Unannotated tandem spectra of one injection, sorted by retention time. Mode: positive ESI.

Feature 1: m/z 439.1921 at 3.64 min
(101.058,7)
(143.072,7)
(143.103,7)
(155.089,8)
(161.083,9)
(172.092,8)
(190.091,7)
(197.116,7)
(207.099,7)
(209.077,10)
(222.154,7)
(225.115,9)
(227.132,19)
(233.145,7)
(263.135,12)
(265.056,7)
(276.119,7)
(285.098,7)
(299.128,8)
(318.141,7)
(320.063,10)
(324.089,8)
(325.146,13)
(350.674,7)
(375.230,9)
(381.272,8)
(387.223,7)
(388.115,9)
(419.202,12)
(419.261,7)
(420.239,8)
(423.237,15)
(436.242,11)
(437.221,46)
(437.252,100)
(439.197,91)

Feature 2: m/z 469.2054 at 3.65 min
(85.064,5)
(111.088,5)
(121.102,7)
(123.076,6)
(169.106,6)
(181.091,6)
(195.083,7)
(197.131,7)
(209.114,7)
(220.091,5)
(227.125,11)
(245.111,5)
(251.125,5)
(263.083,8)
(265.148,10)
(297.046,6)
(309.127,5)
(315.127,5)
(335.188,7)
(349.201,6)
(358.121,5)
(367.161,5)
(409.224,5)
(431.218,6)
(433.266,5)
(436.111,6)
(449.244,10)
(450.255,8)
(451.176,5)
(451.241,5)
(453.209,6)
(453.251,9)
(466.241,10)
(466.283,11)
(467.261,38)
(469.207,100)

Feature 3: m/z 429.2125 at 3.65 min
(95.087,11)
(99.047,11)
(119.083,11)
(121.066,10)
(121.099,13)
(123.077,11)
(127.110,22)
(139.070,15)
(147.118,19)
(151.077,14)
(153.122,14)
(167.102,12)
(177.053,13)
(202.070,11)
(203.064,15)
(205.102,11)
(209.052,10)
(227.123,21)
(241.121,17)
(253.136,11)
(267.156,12)
(275.128,23)
(284.135,10)
(287.184,12)
(293.177,13)
(313.155,15)
(331.181,17)
(377.186,12)
(383.168,13)
(385.078,11)
(401.190,14)
(411.195,31)
(412.208,12)
(427.192,100)
(427.230,32)
(429.211,54)

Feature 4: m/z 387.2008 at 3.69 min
(83.089,52)
(101.060,42)
(118.075,38)
(125.091,61)
(137.094,59)
(155.106,55)
(163.030,48)
(170.111,54)
(171.102,72)
(174.054,41)
(178.078,46)
(182.089,39)
(184.077,90)
(189.130,39)
(191.064,93)
(216.090,41)
(217.002,46)
(225.150,39)
(228.133,45)
(239.168,41)
(244.111,42)
(254.156,46)
(267.104,92)
(277.186,52)
(285.168,41)
(301.127,41)
(307.191,41)
(317.172,46)
(317.240,46)
(337.238,41)
(351.206,51)
(367.257,61)
(369.184,100)
(371.171,55)
(377.132,39)
(385.188,80)

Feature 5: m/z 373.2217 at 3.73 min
(83.088,43)
(95.087,57)
(109.062,38)
(111.084,71)
(127.110,57)
(139.076,47)
(157.083,48)
(172.130,42)
(173.091,70)
(178.060,39)
(183.102,51)
(189.117,60)
(191.065,39)
(191.094,39)
(197.111,38)
(221.119,47)
(245.151,71)
(265.071,39)
(268.253,42)
(270.110,38)
(273.109,43)
(287.114,49)
(289.087,100)
(299.196,52)
(321.146,46)
(337.202,84)
(337.236,65)
(338.106,54)
(353.141,63)
(353.223,52)
(354.170,42)
(355.210,49)
(357.194,53)
(358.135,38)
(362.136,56)
(371.145,89)

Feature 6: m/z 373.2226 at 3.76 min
(79.055,14)
(83.086,19)
(111.093,14)
(112.085,11)
(119.056,9)
(121.103,9)
(123.058,10)
(129.065,10)
(129.092,10)
(133.102,9)
(141.094,12)
(157.087,23)
(161.099,10)
(167.105,11)
(168.068,9)
(171.099,11)
(187.110,11)
(189.065,9)
(189.119,17)
(207.139,12)
(214.088,10)
(227.127,15)
(241.013,11)
(243.102,8)
(245.136,12)
(252.088,10)
(255.178,9)
(268.202,8)
(277.137,11)
(297.200,9)
(311.163,11)
(345.704,10)
(355.217,18)
(371.166,12)
(371.236,12)
(373.218,100)

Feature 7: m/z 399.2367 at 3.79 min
(81.071,7)
(85.066,8)
(86.095,7)
(87.044,7)
(99.046,9)
(99.082,8)
(115.075,8)
(133.102,8)
(135.084,7)
(141.090,14)
(145.100,10)
(153.090,12)
(162.978,9)
(165.079,7)
(175.079,7)
(181.051,12)
(197.136,7)
(199.003,9)
(212.108,8)
(216.104,8)
(217.113,8)
(220.025,11)
(263.138,9)
(277.120,8)
(287.085,8)
(303.154,8)
(331.190,7)
(335.149,10)
(363.207,10)
(363.259,10)
(365.237,7)
(377.000,7)
(380.246,11)
(397.159,9)
(397.241,8)
(399.236,100)

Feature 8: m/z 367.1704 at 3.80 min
(81.067,11)
(99.044,11)
(109.063,14)
(123.083,9)
(125.054,11)
(127.074,17)
(148.082,9)
(149.011,11)
(149.134,9)
(162.067,9)
(175.132,10)
(177.042,10)
(179.066,13)
(183.115,12)
(191.133,10)
(197.042,10)
(203.107,10)
(205.126,9)
(207.120,10)
(213.131,9)
(214.079,9)
(217.143,10)
(225.076,12)
(239.084,10)
(243.148,9)
(249.161,12)
(259.210,10)
(260.164,9)
(265.116,10)
(307.189,11)
(333.147,9)
(349.198,22)
(351.208,10)
(365.194,55)
(365.288,10)
(367.174,100)

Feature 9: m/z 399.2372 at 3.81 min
(99.042,9)
(139.079,8)
(141.072,6)
(145.086,6)
(151.109,7)
(155.103,9)
(159.119,7)
(161.051,9)
(161.126,6)
(163.113,7)
(167.101,6)
(170.082,8)
(174.092,6)
(175.111,6)
(175.154,6)
(181.058,6)
(199.107,11)
(209.118,8)
(211.145,8)
(219.111,7)
(235.061,8)
(243.120,6)
(245.072,9)
(265.188,6)
(271.168,7)
(274.914,6)
(275.117,7)
(279.156,7)
(343.134,6)
(379.213,10)
(381.231,15)
(383.168,8)
(396.704,7)
(397.187,27)
(397.226,20)
(399.234,100)

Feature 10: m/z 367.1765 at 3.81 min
(79.052,11)
(99.046,11)
(107.047,10)
(123.080,10)
(126.063,10)
(137.062,10)
(141.092,10)
(168.094,13)
(169.102,11)
(171.108,13)
(177.140,11)
(179.060,14)
(179.106,12)
(191.109,11)
(192.124,12)
(207.133,16)
(209.044,11)
(218.151,10)
(221.178,10)
(243.140,10)
(250.078,11)
(266.100,11)
(271.169,10)
(275.167,10)
(277.175,23)
(277.217,11)
(281.147,15)
(301.137,13)
(323.192,11)
(329.174,23)
(330.204,11)
(347.181,11)
(348.165,14)
(365.158,16)
(365.190,70)
(367.176,100)

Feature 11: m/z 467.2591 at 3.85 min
(107.085,11)
(123.041,16)
(135.078,10)
(149.094,9)
(151.111,13)
(156.107,10)
(167.110,10)
(183.097,14)
(187.080,9)
(189.105,12)
(191.072,11)
(215.073,9)
(244.113,9)
(249.116,16)
(251.124,20)
(252.119,12)
(252.141,9)
(263.081,12)
(264.071,8)
(271.133,9)
(293.141,10)
(309.170,13)
(332.184,10)
(337.174,9)
(367.209,16)
(387.218,8)
(407.203,9)
(429.187,8)
(446.251,10)
(447.232,9)
(450.162,9)
(464.267,25)
(465.171,9)
(465.209,17)
(465.248,89)
(467.258,100)

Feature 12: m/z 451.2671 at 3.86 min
(93.070,3)
(123.043,7)
(123.081,5)
(125.098,5)
(131.093,4)
(133.101,4)
(135.080,5)
(139.049,4)
(183.027,4)
(202.061,3)
(207.094,4)
(226.109,3)
(227.127,7)
(237.166,4)
(245.131,4)
(277.089,4)
(295.162,3)
(309.168,3)
(331.191,3)
(333.164,3)
(335.181,16)
(336.183,4)
(357.082,5)
(377.195,7)
(391.207,4)
(393.229,7)
(398.226,3)
(413.250,3)
(414.231,3)
(417.093,4)
(431.262,8)
(432.279,3)
(433.245,8)
(434.260,4)
(449.252,65)
(451.263,100)

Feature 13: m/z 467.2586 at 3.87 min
(99.086,10)
(117.069,6)
(149.095,8)
(160.083,11)
(163.076,10)
(183.101,8)
(190.114,9)
(223.134,9)
(233.125,6)
(247.118,6)
(251.122,54)
(252.130,9)
(259.090,6)
(263.083,6)
(273.153,6)
(288.146,6)
(291.127,9)
(300.060,6)
(309.176,7)
(317.093,7)
(351.192,12)
(363.671,7)
(367.208,10)
(369.098,6)
(369.166,7)
(414.227,6)
(419.238,6)
(446.245,10)
(450.196,9)
(450.258,9)
(450.295,6)
(458.169,6)
(464.258,7)
(465.246,58)
(465.280,31)
(467.263,100)

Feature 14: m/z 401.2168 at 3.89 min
(83.084,5)
(97.103,5)
(111.074,7)
(112.935,4)
(117.066,4)
(119.089,6)
(120.085,4)
(125.098,6)
(135.099,6)
(151.075,4)
(157.085,8)
(171.101,12)
(175.099,4)
(179.070,4)
(189.112,11)
(213.111,15)
(215.137,4)
(217.152,5)
(220.133,4)
(223.136,4)
(227.127,15)
(229.086,7)
(235.133,4)
(310.102,4)
(314.163,4)
(321.166,4)
(327.192,4)
(335.137,5)
(367.210,4)
(381.279,4)
(383.197,4)
(383.236,4)
(383.290,5)
(399.194,9)
(399.270,6)
(401.219,100)

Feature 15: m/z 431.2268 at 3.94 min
(97.102,8)
(99.042,4)
(107.087,5)
(111.077,5)
(123.082,20)
(125.098,16)
(141.093,5)
(149.091,5)
(169.087,8)
(171.104,12)
(172.103,7)
(187.096,7)
(189.112,10)
(199.098,5)
(227.127,100)
(228.127,6)
(235.132,4)
(243.122,17)
(244.126,5)
(245.139,22)
(246.137,9)
(263.097,5)
(351.212,6)
(397.229,6)
(401.199,4)
(413.218,81)
(414.224,22)
(429.179,8)
(429.247,7)

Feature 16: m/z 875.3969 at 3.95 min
(125.090,5)
(207.065,4)
(209.052,5)
(213.015,6)
(227.065,6)
(231.053,6)
(245.074,4)
(263.079,5)
(287.079,5)
(301.097,7)
(425.255,4)
(427.235,4)
(453.212,34)
(454.216,15)
(455.224,6)
(457.172,100)
(458.180,26)
(459.181,8)
(461.176,4)
(463.227,5)
(469.264,5)
(485.222,5)
(564.280,4)
(669.336,4)
(875.402,10)

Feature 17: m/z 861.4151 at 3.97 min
(213.042,6)
(227.061,13)
(245.065,4)
(263.085,4)
(283.086,4)
(305.094,5)
(427.225,5)
(441.210,69)
(442.215,23)
(443.192,6)
(453.214,24)
(454.212,9)
(457.174,100)
(458.178,18)
(459.181,11)
(466.243,4)
(504.242,4)
(535.258,4)
(549.289,6)

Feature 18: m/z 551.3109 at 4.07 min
(95.084,11)
(149.093,9)
(184.065,10)
(185.084,8)
(209.108,11)
(223.133,10)
(235.093,8)
(235.134,7)
(245.137,9)
(249.146,8)
(250.157,9)
(263.168,8)
(266.149,10)
(291.157,9)
(307.155,8)
(309.198,10)
(319.142,9)
(334.171,10)
(335.177,20)
(347.174,9)
(355.164,9)
(357.196,10)
(401.186,8)
(433.180,9)
(435.243,8)
(491.221,9)
(493.275,8)
(512.653,8)
(531.289,9)
(532.306,9)
(533.295,21)
(548.306,10)
(548.366,8)
(549.262,45)
(549.305,100)
(551.316,84)

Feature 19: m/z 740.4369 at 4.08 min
(109.090,7)
(123.081,10)
(139.064,7)
(157.054,8)
(171.108,8)
(181.071,7)
(183.121,8)
(183.174,7)
(184.073,100)
(196.134,8)
(225.106,7)
(234.151,7)
(249.108,8)
(288.054,7)
(324.176,7)
(325.174,7)
(349.133,7)
(353.229,8)
(363.258,9)
(383.149,10)
(389.245,7)
(397.149,8)
(410.220,9)
(427.226,7)
(467.296,8)
(481.205,8)
(522.162,8)
(577.285,7)
(622.342,10)
(689.390,7)
(724.442,8)
(737.388,14)
(737.434,7)
(738.325,7)
(738.417,13)
(740.428,38)

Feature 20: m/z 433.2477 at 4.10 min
(107.085,6)
(125.094,14)
(171.103,10)
(189.112,13)
(227.128,51)
(229.129,4)
(245.137,100)
(246.143,9)
(397.222,20)
(413.216,7)
(415.233,34)
(416.248,6)

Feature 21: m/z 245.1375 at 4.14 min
(97.082,7)
(97.104,20)
(107.084,5)
(120.043,7)
(123.075,6)
(125.095,17)
(153.092,13)
(155.070,5)
(159.068,6)
(169.162,6)
(172.106,6)
(183.140,12)
(189.024,6)
(189.111,23)
(190.067,8)
(190.117,18)
(193.077,8)
(194.086,6)
(204.072,9)
(214.188,5)
(225.110,8)
(226.145,9)
(227.068,6)
(227.108,5)
(229.146,5)
(235.112,7)
(243.015,7)
(245.140,100)

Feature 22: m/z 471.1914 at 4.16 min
(92.057,17)
(99.047,9)
(109.103,8)
(125.093,19)
(135.083,7)
(149.107,7)
(149.136,8)
(171.037,13)
(172.084,8)
(182.117,10)
(187.113,10)
(209.051,9)
(218.104,7)
(227.058,14)
(227.124,22)
(230.101,7)
(245.067,35)
(245.149,8)
(263.061,9)
(263.084,24)
(267.057,7)
(267.154,9)
(281.092,12)
(281.173,7)
(299.158,16)
(301.093,24)
(306.173,8)
(312.221,7)
(319.110,12)
(335.173,9)
(365.077,8)
(455.232,14)
(456.232,10)
(468.247,16)
(469.276,19)
(471.193,100)

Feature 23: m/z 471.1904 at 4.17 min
(125.094,10)
(136.115,4)
(147.097,4)
(149.093,5)
(149.137,4)
(163.110,7)
(171.033,4)
(183.103,9)
(184.103,8)
(199.153,5)
(208.096,4)
(209.046,14)
(211.135,5)
(213.118,4)
(227.057,22)
(227.130,19)
(228.107,6)
(241.187,7)
(241.895,5)
(245.068,29)
(245.136,9)
(247.127,5)
(259.083,5)
(263.075,9)
(265.102,4)
(301.097,19)
(320.107,10)
(415.320,4)
(422.163,5)
(439.275,5)
(455.217,11)
(456.263,5)
(468.251,9)
(468.274,9)
(469.275,20)
(471.192,100)

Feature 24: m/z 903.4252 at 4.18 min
(227.059,7)
(245.065,9)
(263.081,11)
(301.095,14)
(319.105,4)
(455.222,6)
(471.189,100)
(472.190,16)
(473.188,5)
(903.421,11)

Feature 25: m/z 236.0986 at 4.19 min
(79.052,6)
(84.084,6)
(95.082,7)
(97.101,29)
(105.069,7)
(111.078,5)
(113.953,5)
(113.964,6)
(125.097,44)
(129.064,7)
(142.968,8)
(142.996,7)
(150.997,6)
(165.020,11)
(169.061,8)
(171.033,15)
(172.029,6)
(173.087,7)
(178.091,5)
(183.073,7)
(184.125,6)
(189.042,7)
(191.033,7)
(209.047,33)
(211.153,5)
(213.079,5)
(215.094,6)
(217.168,9)
(224.124,10)
(225.092,7)
(227.057,47)
(228.059,7)
(230.181,8)
(231.053,10)
(233.065,9)
(236.100,100)

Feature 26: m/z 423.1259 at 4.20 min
(93.069,12)
(97.065,12)
(123.045,10)
(133.084,13)
(139.113,42)
(141.078,9)
(149.095,11)
(153.093,9)
(156.012,18)
(165.049,10)
(185.126,9)
(198.019,11)
(235.126,8)
(243.031,11)
(247.116,9)
(247.140,9)
(251.105,8)
(265.165,15)
(268.120,15)
(271.029,15)
(273.111,14)
(285.026,100)
(286.028,11)
(323.184,12)
(325.216,8)
(368.688,8)
(385.187,10)
(385.250,8)
(387.246,8)
(393.127,10)
(396.174,10)
(405.201,8)
(407.241,9)
(421.209,24)
(421.252,38)
(423.130,45)

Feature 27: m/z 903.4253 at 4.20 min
(209.046,4)
(227.064,9)
(245.069,7)
(263.079,8)
(301.097,9)
(455.227,5)
(471.190,100)
(472.193,18)
(903.433,11)

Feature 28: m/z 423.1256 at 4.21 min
(99.045,18)
(125.091,18)
(127.113,22)
(130.015,19)
(139.113,67)
(149.095,32)
(155.110,46)
(156.010,24)
(158.008,38)
(163.009,19)
(175.083,19)
(179.109,36)
(212.165,20)
(233.154,18)
(235.129,23)
(237.104,18)
(246.140,16)
(261.128,17)
(264.192,19)
(268.118,21)
(273.115,25)
(281.218,16)
(284.985,17)
(285.017,100)
(287.022,43)
(352.084,18)
(363.207,23)
(385.218,24)
(388.260,24)
(403.266,23)
(405.223,21)
(420.238,26)
(421.175,31)
(421.217,37)
(421.263,92)
(423.123,93)

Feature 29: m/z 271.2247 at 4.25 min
(95.084,67)
(100.084,40)
(125.058,39)
(149.012,25)
(149.095,42)
(161.135,28)
(164.098,33)
(170.086,28)
(175.129,28)
(177.009,42)
(180.029,25)
(217.080,100)
(217.154,25)
(217.188,28)
(222.102,35)
(225.054,42)
(234.119,32)
(253.139,31)
(255.210,25)
(259.046,31)
(263.068,22)
(266.094,35)
(268.824,25)

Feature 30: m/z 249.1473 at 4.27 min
(109.064,6)
(115.008,8)
(121.103,6)
(131.086,10)
(143.057,8)
(146.096,6)
(148.116,8)
(153.066,7)
(158.058,8)
(160.051,6)
(168.996,6)
(171.042,9)
(181.105,6)
(189.085,8)
(192.089,7)
(193.118,9)
(206.160,5)
(208.089,9)
(217.076,5)
(226.816,11)
(228.115,6)
(229.077,7)
(229.110,8)
(233.119,6)
(237.125,8)
(241.070,7)
(247.128,6)
(249.145,100)
